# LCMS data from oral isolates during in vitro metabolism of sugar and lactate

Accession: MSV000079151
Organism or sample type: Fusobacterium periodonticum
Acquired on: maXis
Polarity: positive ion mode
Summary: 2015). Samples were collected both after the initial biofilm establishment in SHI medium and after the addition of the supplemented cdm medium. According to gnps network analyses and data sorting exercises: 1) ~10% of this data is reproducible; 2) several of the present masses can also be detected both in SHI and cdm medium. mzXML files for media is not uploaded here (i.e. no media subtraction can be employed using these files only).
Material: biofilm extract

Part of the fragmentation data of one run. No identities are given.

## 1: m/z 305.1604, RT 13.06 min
strong (>30%): 305.156
medium (5-30%): 123.079 236.991 256.864 259.163 278.118 303.127 303.157
weak (<5%): 261.195 285.279

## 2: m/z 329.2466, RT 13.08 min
strong (>30%): 286.285 327.235 329.242
medium (5-30%): 119.087 145.099 158.962 166.163 201.070 250.251 268.266 268.293 269.271 273.260 285.266 285.299 288.282 307.170 327.161

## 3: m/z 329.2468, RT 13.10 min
strong (>30%): 329.243
medium (5-30%): 97.100 139.109 159.112 187.148 210.090 285.276 286.278 286.308 304.297 327.231 327.283
weak (<5%): 268.263 287.286 310.282 311.169

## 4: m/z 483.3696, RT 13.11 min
strong (>30%): 480.553 483.363
medium (5-30%): 128.950 133.972 171.026 176.995 225.211 280.903 310.857 316.858 329.244 466.396 480.818 481.137 481.246 481.358 481.408 481.553

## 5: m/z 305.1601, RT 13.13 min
strong (>30%): 305.156
medium (5-30%): 136.113 158.959 207.100 220.869 236.109 245.077 271.100 303.145 303.173

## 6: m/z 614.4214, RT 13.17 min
strong (>30%): 95.084 109.096 120.965 135.006 164.010 215.954 216.926 284.171 310.153 338.851 352.093 413.887 442.327 571.375 584.876 611.416 611.874 612.385

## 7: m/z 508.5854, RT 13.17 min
strong (>30%): 508.579
medium (5-30%): 135.001 149.950 163.149 167.113 195.035 226.953 257.263 295.905 297.313 373.231 420.787 442.339 452.423 465.168 471.806 504.567 506.337

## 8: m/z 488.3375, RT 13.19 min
strong (>30%): 488.333
weak (<5%): 132.967 148.041 150.128 158.963 199.125 200.955 216.919 226.955 309.211 371.327 380.277 390.321 405.846 430.336 445.781 474.170 480.252

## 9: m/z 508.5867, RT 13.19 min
strong (>30%): 508.580
medium (5-30%): 113.132 172.129 200.952 237.120 239.973 254.246 256.265 261.144 299.311 311.943 441.332 442.333 444.273 466.315 474.464
weak (<5%): 158.970 256.291

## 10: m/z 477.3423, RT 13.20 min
strong (>30%): 150.126 216.921 226.956 252.232 270.980 272.124 336.923 416.345 419.320 421.248 433.314 444.311 455.336 462.276 474.282 474.820 475.324 477.339

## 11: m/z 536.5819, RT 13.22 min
strong (>30%): 536.578
medium (5-30%): 141.994 161.016 175.081 226.950 244.987 284.296 285.291 298.880 312.333 321.848 331.015 336.927 367.170 465.761 466.825 520.555 533.373

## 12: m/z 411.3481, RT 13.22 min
strong (>30%): 411.344
medium (5-30%): 105.068 110.094 150.123 161.135 206.895 218.918 226.945 243.938 246.900 247.044 264.273 265.263 277.899 296.902 366.400 393.287 409.240

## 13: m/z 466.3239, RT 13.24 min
strong (>30%): 466.318
medium (5-30%): 129.051 135.006 158.961 173.080 174.124 195.038 210.110 226.946 242.277 259.000 269.863 349.346 351.958 377.209 400.849 429.321 464.246

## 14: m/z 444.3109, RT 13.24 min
strong (>30%): 444.306
medium (5-30%): 107.968 153.017 182.895 226.951 231.030 234.090 239.067 243.941 309.989 310.998 317.131 396.264 426.821 442.232
weak (<5%): 420.264 441.327 442.483

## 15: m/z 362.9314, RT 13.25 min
strong (>30%): 360.323 361.327
medium (5-30%): 158.963 226.953
weak (<5%): 214.964 224.087 240.136 294.906 308.141 344.287 360.923

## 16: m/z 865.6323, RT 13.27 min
strong (>30%): 865.619
medium (5-30%): 184.076 495.293 862.682
weak (<5%): 146.982 154.028 167.103 226.951 243.947 252.058 315.722 393.294 477.330 680.618 725.548 727.429 796.554 802.643

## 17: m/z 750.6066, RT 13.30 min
strong (>30%): 413.265
medium (5-30%): 158.970 171.008 184.073 189.011 301.145 360.330 413.357 414.272 415.274 709.376 748.529 748.639
weak (<5%): 145.997 164.005 411.272 423.440 606.573

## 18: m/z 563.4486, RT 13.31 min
strong (>30%): 563.441
medium (5-30%): 150.133 158.965 173.086 195.101 223.057 226.953 281.290 357.277 362.927 425.412 494.159 494.256 494.354 496.342 560.889 561.419 561.885

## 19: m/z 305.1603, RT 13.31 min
strong (>30%): 305.157
medium (5-30%): 106.068 135.112 139.001 179.184 210.079 233.992 261.108 262.171 274.143 303.138

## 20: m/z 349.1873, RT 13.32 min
strong (>30%): 349.184
medium (5-30%): 110.064 184.074 193.983 229.078 283.102 284.041 307.188 309.200

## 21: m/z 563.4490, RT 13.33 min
strong (>30%): 195.101 563.442
medium (5-30%): 176.974 186.186 193.119 194.199 202.986 215.183 226.949 258.968 284.907 391.918 428.179 459.247 494.920 496.311 519.307 538.996

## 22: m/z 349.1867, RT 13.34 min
strong (>30%): 349.183
medium (5-30%): 129.991 256.265 264.269 274.991 343.298 347.122 347.166
weak (<5%): 164.145

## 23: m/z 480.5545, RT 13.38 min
strong (>30%): 480.550
medium (5-30%): 123.024 150.118 221.132 226.950 256.310 257.066 291.217 296.905 305.105 323.206 343.258 411.256 419.347 423.031 477.355 478.186 478.360

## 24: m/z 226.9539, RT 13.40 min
strong (>30%): 98.960 100.954 103.129 116.968 118.963 143.958 145.958 158.965 166.165 168.085 184.165 184.203 185.207 186.974 197.097 209.110 225.138 225.205

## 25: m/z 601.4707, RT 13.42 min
strong (>30%): 601.465
weak (<5%): 200.901 217.143 224.081 226.948 305.164 313.178 331.209 396.934 450.302 511.369 531.936 532.992 558.564 559.561 563.437 597.899 598.389

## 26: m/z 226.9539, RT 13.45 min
strong (>30%): 114.956 139.052 157.091 158.962 183.086 184.203 184.982 185.098 196.095 210.119 225.092
medium (5-30%): 116.970 143.955

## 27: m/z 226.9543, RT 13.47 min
strong (>30%): 97.106 98.942 98.964 100.958 115.963 116.967 117.960 142.165 143.960 144.967 158.100 184.204 198.115 202.023 210.119 225.134
medium (5-30%): 220.836

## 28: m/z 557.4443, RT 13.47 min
strong (>30%): 557.437
medium (5-30%): 352.909
weak (<5%): 135.003 229.159 230.928 265.977 270.972 284.917 299.307 313.135 328.274 353.042 354.337 431.294 497.424 518.355 555.422 555.537

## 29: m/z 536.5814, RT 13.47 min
strong (>30%): 536.577
medium (5-30%): 102.097 158.963 217.111 270.978 272.863 284.293 285.310 420.813
weak (<5%): 150.123 230.928 264.266 269.229 270.318 326.337 336.244 418.361 518.559

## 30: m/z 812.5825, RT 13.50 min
strong (>30%): 150.128
medium (5-30%): 151.131 184.074
weak (<5%): 135.105 264.269 810.587

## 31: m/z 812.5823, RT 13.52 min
strong (>30%): 150.128
medium (5-30%): 151.131 184.074
weak (<5%): 135.105

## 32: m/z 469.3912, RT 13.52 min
strong (>30%): 469.386
medium (5-30%): 97.090 155.027 200.862 203.025 214.250 265.970 306.201 309.999 334.826 336.922 403.191 426.353 428.266 466.535 467.347 467.443 467.535

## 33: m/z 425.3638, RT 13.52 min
strong (>30%): 425.359
medium (5-30%): 97.086 135.001 139.135 256.141 256.163 310.837 365.136 406.359 423.420
weak (<5%): 226.957 244.084 286.905 341.292 379.854 423.305

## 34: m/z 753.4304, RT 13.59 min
strong (>30%): 685.433 686.434
medium (5-30%): 120.964 164.009 171.120 176.990 226.951 296.124 468.397 613.558 627.398 627.548 687.441 688.445 749.541 750.543 751.497 751.566

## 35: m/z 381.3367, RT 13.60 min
strong (>30%): 381.332
medium (5-30%): 107.964 135.001 158.964 165.169 177.012 179.141 184.073 216.918 226.947 243.933 264.272 333.164 333.309 342.222 363.328
weak (<5%): 340.149 352.138

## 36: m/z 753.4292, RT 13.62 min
strong (>30%): 685.433
medium (5-30%): 120.969 164.006 381.337 428.274 551.347 589.568 686.440 687.440 689.562 704.949 751.525 753.429
weak (<5%): 111.115 307.306 491.949 750.529 751.396

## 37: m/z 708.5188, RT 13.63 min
strong (>30%): 439.200 495.263 496.270 551.326 563.541 564.544 663.454 664.464 708.509
medium (5-30%): 184.072 440.209 497.249 553.327 565.544 607.386 665.467 706.553 706.979

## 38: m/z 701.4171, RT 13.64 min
strong (>30%): 184.072 563.539
medium (5-30%): 158.968 185.079 190.921 237.221 308.298 427.331 473.103 561.529 564.540 634.431 698.455 698.943 699.460 699.498 699.576 699.609

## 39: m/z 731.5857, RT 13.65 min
strong (>30%): 686.432 687.440
medium (5-30%): 179.155 184.072 308.292 589.551 590.559 591.561 663.459 688.443 727.546 728.528 729.549 731.575
weak (<5%): 135.124 592.555 664.436 728.558

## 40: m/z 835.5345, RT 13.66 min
strong (>30%): 173.078
medium (5-30%): 174.081 685.436
weak (<5%): 184.075 226.951 505.359 652.596 677.449 686.424 776.591 833.586

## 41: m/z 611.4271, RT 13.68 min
strong (>30%): 611.418
medium (5-30%): 134.994 135.010 148.108 200.952 216.925 258.919 275.919 322.241 359.258 411.356 461.339 474.930 569.732 607.396 608.736 609.357 609.419

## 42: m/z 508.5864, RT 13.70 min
strong (>30%): 508.582
medium (5-30%): 189.012 243.940 270.318 287.140 294.930 300.996 303.980 304.893 315.008 327.172 389.248 453.787 466.362 466.510 505.352 506.565 506.605

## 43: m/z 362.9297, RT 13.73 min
strong (>30%): 158.962 226.950
medium (5-30%): 129.989 173.075 232.892 294.940 304.977 321.241 322.126 361.078 361.241

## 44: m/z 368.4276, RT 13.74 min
strong (>30%): 368.425
medium (5-30%): 135.121 148.933 162.053 216.918 217.099 226.968 236.927 252.871 287.273 303.148 324.334 327.229 336.291 366.144 366.213 366.331 366.362

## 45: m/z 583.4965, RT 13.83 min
strong (>30%): 135.005 158.963 197.114 226.952 243.947 252.874 270.989 298.309 311.293 373.168 429.968 430.918 447.892 501.949 512.391 520.517 581.427 581.895

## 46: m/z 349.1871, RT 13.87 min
strong (>30%): 349.186
medium (5-30%): 129.987 156.080 164.150 189.922 207.112 226.962 240.892 331.191 347.176
weak (<5%): 202.994

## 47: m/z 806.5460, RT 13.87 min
strong (>30%): 738.550 739.556
medium (5-30%): 175.957 226.957 244.974 251.124 265.961 310.914 326.913 331.010 340.899 447.888 504.849 647.454 663.484 740.558 788.599 806.553

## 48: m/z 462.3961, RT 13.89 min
strong (>30%): 462.392
medium (5-30%): 135.001 158.967 163.086 179.115 200.955 226.950 241.158 249.911 270.976 294.940 328.920 348.967 392.869 420.348 459.251 460.421
weak (<5%): 460.835

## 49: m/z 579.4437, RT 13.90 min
strong (>30%): 579.437
medium (5-30%): 136.114 185.134 209.078 210.110 233.120 243.941 256.218 270.161 398.860 464.988 512.095 536.594 537.602 576.445 577.386 577.445 577.488

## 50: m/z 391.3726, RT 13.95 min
strong (>30%): 391.371
medium (5-30%): 129.989 134.097 149.023 151.089 173.091 184.982 251.007 257.928 282.216 322.253 322.909 323.253 347.311 362.333 378.184 389.248 389.280

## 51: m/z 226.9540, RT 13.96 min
strong (>30%): 90.980 114.125 115.963 142.155 156.080 158.964 161.972 166.065 166.153 172.105 186.031 187.132 188.086 200.107 200.143 212.099 225.140 225.199

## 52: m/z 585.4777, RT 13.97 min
strong (>30%): 585.470
medium (5-30%): 133.990 135.005 156.060 184.979 201.090 243.936 250.953 285.242 294.950 313.174 318.181 424.382 447.900 503.202 581.477 583.406 583.486

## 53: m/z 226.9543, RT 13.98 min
strong (>30%): 98.962 101.096 111.120 112.116 116.970 125.973 142.987 158.963 167.070 167.170 169.069 181.102 183.965 184.203 197.115 211.121 212.105 225.139

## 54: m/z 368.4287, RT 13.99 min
strong (>30%): 368.424
medium (5-30%): 116.992 243.059 243.941 244.100 283.243 301.038 301.211 309.123 321.131 351.354 365.189 366.150 366.221 366.371

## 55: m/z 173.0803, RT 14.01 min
strong (>30%): 173.078
medium (5-30%): 130.969 135.104 148.984 150.970 156.077 157.086 160.096

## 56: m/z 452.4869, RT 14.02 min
strong (>30%): 452.482
medium (5-30%): 130.071 140.141 179.128 187.115 204.961 214.253 228.229 238.258 242.290 250.868 305.168 382.305 386.183 409.349 450.359 450.414 450.452

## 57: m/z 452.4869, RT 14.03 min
strong (>30%): 452.480
medium (5-30%): 102.089 134.999 150.128 201.206 214.250 256.265 298.309 314.998 326.341 327.353 332.126 334.840 382.344 405.192 416.401 435.229 450.352

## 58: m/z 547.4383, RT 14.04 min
strong (>30%): 135.004 137.044 184.890 218.918 226.952 250.178 298.345 304.977 321.305 345.240 355.211 410.848 413.284 478.878 508.541 532.340 545.370 545.856

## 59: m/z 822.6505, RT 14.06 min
strong (>30%): 822.646
medium (5-30%): 213.109 217.111 218.918 226.947 237.142 296.131 324.212 343.114 347.266 378.266 457.287 478.287 489.352 624.446 714.535 787.057 819.596

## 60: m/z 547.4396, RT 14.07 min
strong (>30%): 137.049 150.128 508.544 545.401 547.434
medium (5-30%): 135.005 164.007 216.929 265.179 298.341 333.197 354.903 420.881 487.421 504.382 544.388 545.346 545.503

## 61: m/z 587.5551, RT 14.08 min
strong (>30%): 150.130 151.132 173.054 185.125 216.923 226.947 246.990 269.196 280.263 300.158 303.196 319.695 336.901 352.926 475.991 518.953 551.613 585.469

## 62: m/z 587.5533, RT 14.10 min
strong (>30%): 587.549
medium (5-30%): 135.001 150.124 158.964 226.950 227.952 243.950 270.223 285.152 367.334 386.175 401.929 437.995 453.859 558.031 585.366 585.466 585.597

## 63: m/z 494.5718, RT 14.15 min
strong (>30%): 494.566
weak (<5%): 128.990 137.004 153.066 158.967 184.885 216.915 242.288 243.287 268.309 270.315 270.982 403.311 430.336 484.995 492.373 492.492 492.552

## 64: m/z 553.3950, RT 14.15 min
strong (>30%): 553.389
medium (5-30%): 313.183 508.546 509.549 550.626 551.629
weak (<5%): 142.944 184.979 207.880 226.225 226.948 263.201 284.296 298.343 314.180 420.897 496.391 533.471

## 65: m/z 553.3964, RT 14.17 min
strong (>30%): 553.389
medium (5-30%): 313.179 314.179 508.544 509.549 550.630 551.629
weak (<5%): 118.053 147.078 263.199 265.963 294.933 298.353 311.303 315.174 509.598 551.351 551.454

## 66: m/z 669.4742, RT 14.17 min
strong (>30%): 667.440 669.470
medium (5-30%): 120.964 137.123 173.080 188.080 226.953 233.150 270.972 281.157 311.289 324.890 331.017 511.366 603.855 605.882 666.506 667.790

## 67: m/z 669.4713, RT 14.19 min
strong (>30%): 669.464
medium (5-30%): 136.106 150.128 203.062 228.957 231.058 265.965 274.153 297.845 307.226 312.304 511.375 539.259 604.511 627.463 667.439 667.665 667.790

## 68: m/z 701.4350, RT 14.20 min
strong (>30%): 226.951 430.908 701.430
medium (5-30%): 132.995 150.128 158.962 191.141 205.166 282.276 313.294 335.219 336.919 563.532 564.557 619.591 698.451 699.417 699.538

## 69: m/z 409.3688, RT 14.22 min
strong (>30%): 409.364
medium (5-30%): 132.988 135.005 150.125 184.076 206.895 213.075 213.109 216.912 225.143 242.002 266.162 270.976 272.975 274.865 366.270 371.158 407.353

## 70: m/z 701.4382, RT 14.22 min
strong (>30%): 120.984 158.963 226.951 287.241 333.008 336.930 359.254 362.933 430.916 515.324 563.541 573.500 669.465 670.450 698.970 699.528
medium (5-30%): 200.949 218.112

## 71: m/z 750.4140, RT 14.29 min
strong (>30%): 709.378 710.383 711.379
medium (5-30%): 164.011 200.949 654.335 693.340
weak (<5%): 243.945 406.944 435.192 521.223 580.279 582.275 696.349 712.385 746.587 748.461 748.523

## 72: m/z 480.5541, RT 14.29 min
strong (>30%): 480.549
medium (5-30%): 216.926 226.957 228.238 228.268 230.915 242.285 256.304 256.912 350.955 365.143 411.320 478.138 478.325
weak (<5%): 301.145 309.329 364.892 442.316

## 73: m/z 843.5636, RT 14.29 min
strong (>30%): 843.552
medium (5-30%): 150.130 217.107 309.235 434.880 474.936 516.951 553.892 594.943 615.427 623.868 687.478 710.805 771.876 773.623 774.534 774.634 841.700

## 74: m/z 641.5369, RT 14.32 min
strong (>30%): 359.215 641.528
medium (5-30%): 226.950 273.215 281.150 283.256 298.285 303.248 311.293 356.211 401.941 427.218 467.373 473.206 474.205 476.201 639.387 639.469
